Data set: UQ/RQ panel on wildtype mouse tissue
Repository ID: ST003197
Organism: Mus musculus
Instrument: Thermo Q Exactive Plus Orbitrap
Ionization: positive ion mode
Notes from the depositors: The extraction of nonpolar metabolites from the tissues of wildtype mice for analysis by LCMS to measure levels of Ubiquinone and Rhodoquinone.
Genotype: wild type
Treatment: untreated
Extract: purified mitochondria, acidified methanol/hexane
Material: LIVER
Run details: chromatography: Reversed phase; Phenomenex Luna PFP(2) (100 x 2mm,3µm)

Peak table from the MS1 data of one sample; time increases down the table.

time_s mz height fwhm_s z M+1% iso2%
584 806.049 2.4e4 2 - - -
584 957.954 2.3e4 1 - - -
584 731.572 2.2e4 7 - - -
584 665.446 1.7e4 2 - - -
584 919.467 5.8e4 2 - - -
584 891.995 5.1e4 2 - - -
584 881.984 4.1e4 3 - - -
584 961.420 3.6e4 1 1 78 -
584 985.419 3.5e4 3 - - -
584 897.994 3.4e4 3 - - -
584 931.988 3.3e4 1 - - -
584 603.813 3.2e4 2 - - -
584 986.405 3.2e4 2 - - -
584 823.450 3.0e4 4 - - -
584 942.959 2.9e4 4 - - -
584 940.957 2.9e4 2 - - -
584 851.989 2.9e4 3 - - -
584 937.955 2.6e4 2 - - -
584 886.761 2.6e4 6 - - -
584 955.965 2.6e4 3 - - -
584 838.032 2.5e4 1 - - -
584 919.963 2.5e4 1 - - -
584 978.952 2.1e4 1 - - -
584 640.653 1.9e4 1 - - -
584 634.157 1.7e4 2 - - -
584 871.474 5.8e4 6 - - -
584 818.576 4.8e4 5 - - -
584 932.470 4.6e4 5 - - -
584 880.986 4.3e4 5 2 161 -
584 774.595 4.2e4 3 - - -
584 864.969 4.1e4 2 - - -
584 755.569 4.1e4 6 - - -
584 845.500 3.6e4 1 - - -
584 870.986 3.3e4 3 - - -
584 916.976 3.0e4 1 - - -
584 855.980 3.0e4 3 - - -
584 929.962 3.0e4 2 - - -
584 895.976 2.9e4 1 - - -
584 792.027 2.6e4 4 - - -
584 763.604 2.4e4 1 - - -
584 963.952 2.0e4 1 - - -
584 930.779 1.7e4 4 - - -
585 889.474 5.9e4 1 2 86 -
585 850.474 5.9e4 1 2 62 -
585 801.487 4.6e4 2 - - -
585 877.982 4.3e4 3 - - -
585 893.981 3.9e4 2 - - -
585 866.978 3.8e4 4 - - -
585 817.534 3.8e4 3 - - -
585 902.991 3.7e4 5 - - -
585 867.991 3.7e4 2 - - -
585 869.986 3.3e4 3 - - -
585 803.502 3.3e4 5 - - -
585 987.429 3.1e4 1 - - -
585 921.968 3.1e4 4 - - -
585 958.950 2.8e4 2 1 85 -
585 979.438 2.7e4 3 - - -
585 906.978 2.7e4 2 - - -
585 995.420 2.7e4 1 - - -
585 849.003 2.7e4 2 - - -
585 926.977 2.5e4 1 - - -
585 925.973 2.5e4 2 - - -
585 685.399 2.5e4 3 - - -
585 974.944 2.1e4 2 - - -
585 844.998 2.0e4 3 - - -
585 992.418 1.9e4 2 - - -
585 901.752 1.9e4 7 - - -
585 849.467 5.7e4 10 - - -
585 873.479 5.7e4 3 - - -
585 855.465 5.1e4 2 - - -
585 894.995 4.5e4 1 1 58 -
585 847.459 4.5e4 3 - - -
585 905.988 4.5e4 2 2 143 -
585 916.986 4.5e4 2 - - -
585 884.991 4.1e4 3 - - -
585 955.485 4.0e4 2 - - -
585 885.997 3.8e4 3 - - -
585 856.985 3.7e4 3 - - -
585 908.989 3.5e4 4 - - -
585 859.980 3.5e4 1 - - -
585 813.038 3.4e4 4 - - -
585 914.984 3.3e4 4 - - -
585 853.983 3.3e4 3 - - -
585 918.971 3.3e4 2 1 79 -
585 922.980 3.0e4 2 - - -
585 956.955 2.8e4 2 - - -
585 632.648 2.7e4 3 - - -
585 842.988 2.6e4 3 1 77 -
585 932.956 2.6e4 2 2 141 -
585 961.952 2.5e4 2 2 135 -
585 602.805 2.2e4 5 - - -
585 935.961 2.0e4 2 - - -
585 913.486 5.7e4 1 - - -
585 876.991 4.4e4 2 - - -
585 863.985 3.6e4 4 - - -
585 817.544 3.6e4 2 - - -
585 827.022 3.0e4 3 - - -
585 839.988 2.5e4 4 1 82 -
585 798.030 2.5e4 1 - - -
585 858.979 2.3e4 2 - - -
